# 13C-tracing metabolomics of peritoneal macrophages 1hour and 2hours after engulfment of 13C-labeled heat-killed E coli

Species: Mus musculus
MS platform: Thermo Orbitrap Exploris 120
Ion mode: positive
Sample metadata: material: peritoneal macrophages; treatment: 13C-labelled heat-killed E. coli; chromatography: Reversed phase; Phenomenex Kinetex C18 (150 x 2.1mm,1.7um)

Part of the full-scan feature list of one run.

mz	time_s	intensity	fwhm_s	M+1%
114.103	153	9.6e4	2	-
98.071	153	8.6e4	5	-
538.868	153	5.6e4	4	64
142.134	153	5.2e4	4	-
254.248	153	5.1e4	3	-
124.087	153	1.2e6	2	-
83.061	153	9.2e5	2	-
99.056	153	6.6e5	2	-
126.103	153	5.1e5	2	7
128.118	153	4.7e5	2	-
87.092	153	3.4e5	2	-
153.114	153	3.4e5	3	-
112.087	153	3.3e5	2	-
97.076	153	3.1e5	2	-
101.071	153	3.0e5	2	-
111.092	153	2.9e5	2	-
165.113	153	1.7e5	4	-
123.079	153	1.7e5	2	-
151.098	153	1.6e5	3	-
101.035	153	1.4e5	2	-
816.642	153	8.0e4	3	58
115.050	153	7.1e4	2	-
107.061	153	7.0e4	5	-
516.855	153	5.9e4	5	-
514.377	153	2.3e5	4	55
233.151	153	4.5e4	14	-
536.390	153	2.0e5	3	53
614.179	153	6.5e4	11	-
494.841	153	5.1e4	6	73
732.547	153	4.6e4	2	-
110.522	154	1.2e5	2	-
251.047	154	7.7e4	1	-
311.126	154	1.8e5	3	-
492.865	154	1.3e5	3	35
379.114	154	4.9e4	3	-
688.521	154	5.7e4	2	-
385.379	154	1.3e5	10	-
110.522	155	1.6e5	1	-
522.356	155	9.1e4	5	32
450.815	155	4.6e4	4	-
202.135	155	2.3e5	2	-
644.495	155	7.4e4	2	-
409.292	155	6.9e4	2	-
387.310	155	6.0e4	2	-
429.261	155	4.7e4	2	-
124.087	156	1.1e6	3	-
531.408	156	1.1e6	5	35
112.087	156	4.7e5	1	-
87.092	156	4.5e5	1	-
101.071	156	4.0e5	2	-
111.092	156	3.9e5	1	-
801.553	156	3.7e5	3	51
138.103	156	1.9e5	1	-
140.118	156	1.8e5	3	-
600.469	156	1.2e5	2	34
142.098	156	8.9e4	1	-
103.087	156	8.0e4	1	-
560.881	156	4.8e4	6	-
247.167	156	4.8e4	7	-
219.174	156	4.8e4	3	-
353.121	156	2.6e5	2	-
415.043	156	1.1e5	2	-
576.466	156	7.3e4	4	38
556.442	156	1.6e5	2	31
172.115	156	1.5e5	3	-
417.040	156	5.1e4	2	-
110.522	156	1.5e5	2	-
336.326	156	4.5e4	1	-
512.416	157	2.0e5	2	32
194.140	157	1.3e5	3	-
407.277	157	1.0e5	2	-
402.321	157	8.7e4	2	-
498.901	157	4.5e4	24	-
553.256	157	9.2e5	2	38
126.103	157	5.7e5	2	-
128.118	157	5.3e5	1	-
153.114	157	4.4e5	3	-
599.312	157	4.1e5	2	36
576.332	157	3.4e5	2	34
97.076	157	2.6e5	2	-
151.098	157	2.4e5	3	-
165.113	157	2.3e5	7	-
167.129	157	2.2e5	10	-
149.082	157	1.5e5	3	-
169.145	157	1.4e5	9	-
192.124	157	1.3e5	1	-
574.317	157	1.1e5	1	-
129.066	157	8.5e4	4	-
569.230	157	8.4e4	2	40
178.109	157	7.6e4	9	-
190.109	157	6.9e4	12	-
562.317	157	5.8e4	2	-
167.093	157	5.7e4	14	-
202.109	157	5.5e4	14	-
191.129	157	4.6e4	22	-
170.092	157	4.4e4	6	-
83.061	157	1.2e6	1	-
110.071	157	4.3e5	1	-
136.087	157	1.1e5	4	-
115.050	157	8.0e4	6	-
112.520	157	6.5e4	7	-
397.201	157	5.7e4	2	-
427.245	157	4.6e4	2	-
492.364	157	2.1e5	2	17
468.390	157	2.1e5	2	32
728.589	157	8.6e4	3	52
473.345	157	6.2e4	2	-
424.363	158	2.4e5	2	26
429.319	158	1.0e5	2	-
401.090	158	9.5e4	4	-
384.158	158	5.8e4	6	-
343.131	158	5.0e5	5	18
470.351	158	2.0e5	2	58
472.828	158	6.8e4	6	-
314.269	158	4.8e4	2	-
380.337	158	2.0e5	2	-
411.119	158	1.2e5	5	-
385.293	158	1.1e5	2	-
363.310	158	8.6e4	2	-
479.106	158	7.3e4	5	-
341.266	158	1.8e5	2	-
409.292	158	5.5e4	2	-
450.815	158	5.0e4	2	-
427.389	158	4.9e4	4	-
166.097	158	4.5e4	14	-
449.371	158	4.5e4	4	-
336.311	159	1.7e5	2	-
311.164	159	1.4e5	2	21
319.284	159	1.1e5	2	-
448.338	159	1.0e5	3	47
374.303	159	4.9e4	2	-
280.263	159	3.7e5	4	18
309.326	159	5.3e4	11	-
352.321	159	5.1e4	2	-
684.563	160	9.0e4	3	37
175.098	160	7.0e4	7	-
176.093	160	5.3e4	14	-
833.587	160	2.0e5	43	-
297.240	160	1.9e5	2	-
123.079	160	1.5e5	1	-
300.290	160	7.8e4	2	-
586.309	161	8.7e4	6	-
402.321	161	5.8e4	2	-
518.322	161	8.1e5	7	28
82.945	161	4.9e4	27	-
407.277	161	6.4e4	2	-
702.537	161	5.6e4	8	-
703.539	161	5.2e4	13	-
488.873	161	4.9e4	25	-
498.346	162	8.0e4	6	-
182.962	162	5.0e4	26	-
759.070	162	4.8e4	12	-
876.571	162	7.6e4	42	-
658.511	162	7.9e4	6	-
640.536	162	7.0e4	3	-
587.424	163	5.5e4	2	72
110.071	163	4.4e5	2	-
614.484	163	8.0e4	7	44
112.520	163	7.1e4	12	-
175.098	163	5.4e4	3	-
183.988	163	4.7e4	2	-
482.405	163	1.5e5	6	-
526.432	163	1.2e5	6	30
570.458	163	1.0e5	7	31
355.153	163	7.2e4	3	-
443.334	164	7.2e4	7	-
565.411	164	7.1e4	2	63
825.542	164	5.9e4	39	-
126.103	164	7.9e5	2	5
128.118	164	7.3e5	2	-
87.092	164	5.7e5	2	-
101.071	164	4.7e5	2	-
97.076	164	4.5e5	2	-
111.092	164	3.9e5	2	-
140.082	164	3.0e5	4	-
114.103	164	1.3e5	2	-
142.098	164	1.0e5	2	-
137.082	164	6.2e4	3	-
409.292	164	5.9e4	4	-
130.134	164	5.7e4	3	-
399.308	164	5.5e4	7	-
127.087	164	5.4e4	15	-
86.080	164	5.4e4	2	-
438.379	164	1.7e5	6	28
543.398	164	1.2e5	2	43
394.353	164	1.3e5	6	29
350.326	164	9.2e4	7	-
763.600	164	6.9e4	2	-
596.510	165	6.9e4	4	-
553.256	165	5.8e4	2	-
98.014	165	5.3e4	12	-
545.341	165	4.9e4	7	-
524.362	165	4.7e4	2	-
521.385	165	1.2e5	2	72
764.523	165	6.5e4	10	51
99.014	165	5.4e4	5	-
165.113	165	2.2e5	4	-
355.282	165	7.3e4	7	-
222.171	165	5.2e4	3	-
499.372	166	1.5e5	2	56
367.336	166	9.8e4	4	28
425.288	166	6.3e4	2	-
594.377	166	6.2e4	5	36
420.332	166	5.3e4	2	-
90.008	166	4.9e4	4	-
522.356	166	3.5e5	7	30
504.306	166	7.1e4	6	-
372.882	166	5.3e4	14	-
183.988	166	6.7e4	5	-
222.954	166	4.5e4	26	-
482.324	166	2.5e5	6	32
544.338	166	1.7e5	7	-
477.358	166	1.4e5	2	40
531.274	166	8.0e4	4	-
371.101	167	2.3e5	2	27
559.132	167	2.1e5	2	42
537.150	167	7.9e4	2	42
98.512	167	1.1e6	18	-
554.176	167	7.6e5	2	44
130.533	167	1.7e5	14	-
698.521	167	1.3e5	4	-
209.946	167	7.4e4	10	-
704.480	167	6.5e4	3	-
552.484	167	4.6e4	3	-
455.345	167	7.9e4	2	53
180.990	167	6.8e4	14	-
383.216	167	5.8e4	3	-
89.008	167	4.7e4	12	-
361.234	167	1.4e5	2	-
716.212	167	1.4e5	15	-
194.140	167	1.3e5	4	-
169.145	167	1.3e5	4	-
118.528	167	8.1e4	9	-
172.115	167	7.4e4	2	-
175.098	167	7.0e4	4	-
167.093	167	5.8e4	5	-
457.823	167	5.5e4	2	-
866.664	167	4.5e4	49	-
357.147	168	8.8e5	5	20
425.135	168	2.3e5	5	18
304.894	168	1.3e5	18	-
580.361	168	4.7e4	3	-
90.008	168	4.6e4	2	-
561.110	168	4.5e4	7	-
110.522	168	3.2e5	15	-
493.122	168	1.2e5	5	25
195.993	168	5.0e4	12	-
182.985	168	1.2e6	17	-
154.990	168	5.0e5	15	-
141.959	168	3.5e5	14	-
822.638	168	2.7e5	54	56
113.964	168	1.9e5	12	-
415.106	168	1.4e5	6	19
398.174	168	1.0e5	4	-
159.969	168	9.8e4	12	-
188.979	168	6.6e4	12	-
407.756	168	6.1e4	8	-
483.093	168	4.8e4	5	-
714.214	168	3.3e5	15	68
109.023	168	2.0e5	12	-
703.476	168	1.4e5	3	-
205.017	168	9.9e4	11	-
399.178	168	7.4e4	3	-
699.524	168	6.2e4	3	-
97.515	168	5.5e4	10	-
178.991	168	5.5e4	19	-
763.601	169	6.9e4	5	-
449.156	169	4.5e4	5	-
89.507	169	9.1e5	14	-
297.290	169	7.7e4	2	-
88.509	169	5.9e4	11	-
294.866	169	5.8e4	11	-
333.300	169	5.7e4	2	-
469.329	169	4.9e4	4	-
447.347	169	4.7e4	5	-
124.087	170	1.2e6	3	-
83.061	170	1.1e6	5	-
128.118	170	6.6e5	4	-
126.103	170	6.4e5	5	-
99.056	170	5.7e5	4	-
87.092	170	4.7e5	4	-
110.071	170	4.4e5	3	-
111.092	170	3.9e5	3	-
101.071	170	3.7e5	3	-
122.071	170	1.7e5	5	-
172.956	170	9.5e4	16	-
143.959	170	5.5e4	32	-
112.087	170	4.0e5	3	-
119.082	170	4.9e4	2	-
91.505	170	6.9e4	24	-
163.991	170	4.5e4	16	-
616.445	171	6.0e4	2	-
222.171	171	4.7e4	4	-
763.602	171	5.7e4	3	-
181.988	171	6.4e4	27	-
209.013	171	4.4e4	41	-
594.432	171	6.1e4	2	-
421.223	172	9.6e4	3	-
443.205	172	1.1e5	3	24
572.419	172	7.5e4	2	54
226.012	172	6.5e4	50	-
185.989	172	5.0e4	41	-
100.510	173	8.0e4	24	-
127.106	173	4.5e4	4	-
718.575	173	1.0e5	56	-
628.500	173	5.1e4	2	-
110.071	173	3.9e5	2	-
101.071	173	2.8e5	2	-
101.035	173	2.0e5	4	-
125.090	173	8.5e4	14	-
550.406	173	1.0e5	2	69
480.345	173	7.2e4	9	-
717.212	174	6.1e4	14	51
584.474	174	4.5e4	3	-
528.392	174	1.0e5	2	66
175.098	174	6.4e4	5	-
380.337	174	5.2e4	2	-
155.129	174	2.1e5	2	-
179.129	174	1.5e5	3	-
181.145	174	1.2e5	4	-
465.249	174	1.2e5	3	-
202.109	174	6.0e4	3	-
183.124	174	4.4e4	6	-
83.061	175	1.2e6	2	-
122.071	175	2.1e5	2	-
487.231	175	1.9e5	2	25
136.087	175	1.4e5	11	-
506.379	175	1.2e5	2	54
460.294	175	6.6e4	3	-
99.056	175	4.9e5	2	-
531.408	175	5.0e4	7	-
113.107	175	1.8e5	2	-
114.103	175	1.4e5	2	-
553.390	175	1.1e5	6	-
154.134	175	1.0e5	2	-
175.098	175	6.1e4	2	-
376.319	175	5.6e4	2	-
508.857	175	4.9e4	1	-
126.103	176	8.7e5	2	-
128.118	176	7.9e5	2	-
153.114	176	5.9e5	2	-
112.087	176	5.8e5	2	-
87.092	176	5.8e5	2	-
110.071	176	5.4e5	2	-
101.071	176	5.1e5	2	-
111.092	176	4.7e5	2	-
97.076	176	4.1e5	2	-
151.098	176	3.4e5	2	-
167.129	176	3.3e5	4	-
138.103	176	2.2e5	2	-
140.118	176	1.9e5	2	-
99.092	176	1.9e5	2	-
192.124	176	1.8e5	2	-
125.107	176	1.3e5	2	-
131.082	176	1.2e5	4	-
129.066	176	1.2e5	2	-
98.072	176	9.6e4	10	-
101.108	176	8.6e4	3	-
142.134	176	7.7e4	10	-
169.108	176	5.5e4	6	-
484.366	176	9.1e4	2	64
226.180	176	2.1e5	2	15
408.308	176	2.1e5	2	19
531.258	176	1.9e5	3	27
228.196	176	1.4e5	2	-
429.319	176	1.3e5	4	23
209.154	176	6.3e4	2	-
672.526	176	5.2e4	2	-
504.320	176	7.3e4	3	-
466.329	177	2.2e5	6	24
488.311	177	6.3e4	7	-
642.192	177	5.7e4	7	-
424.363	177	5.6e4	3	-
628.500	177	7.9e4	2	40
468.390	177	7.9e4	3	-
128.118	177	5.3e5	2	-
126.103	177	5.1e5	2	-
87.092	177	3.5e5	2	-
111.092	177	3.0e5	2	-
136.087	177	1.4e5	2	-
575.284	177	1.4e5	3	33
462.353	177	6.0e4	2	50
473.345	177	8.7e4	3	-
640.195	178	1.7e5	6	55
763.603	178	7.8e4	11	-
517.371	178	5.2e4	2	-
584.473	178	1.3e5	2	30
619.310	178	1.3e5	2	-
175.098	178	7.0e4	1	-
512.416	178	5.3e4	2	-
110.522	178	8.9e4	3	-
663.337	178	6.6e4	2	-
112.520	178	6.2e4	8	-
540.447	179	1.8e5	2	26
83.061	179	1.2e6	1	-
126.103	179	7.7e5	1	-
128.118	179	7.4e5	1	7
112.087	179	5.9e5	1	-
110.071	179	5.6e5	1	-
87.092	179	5.4e5	1	-
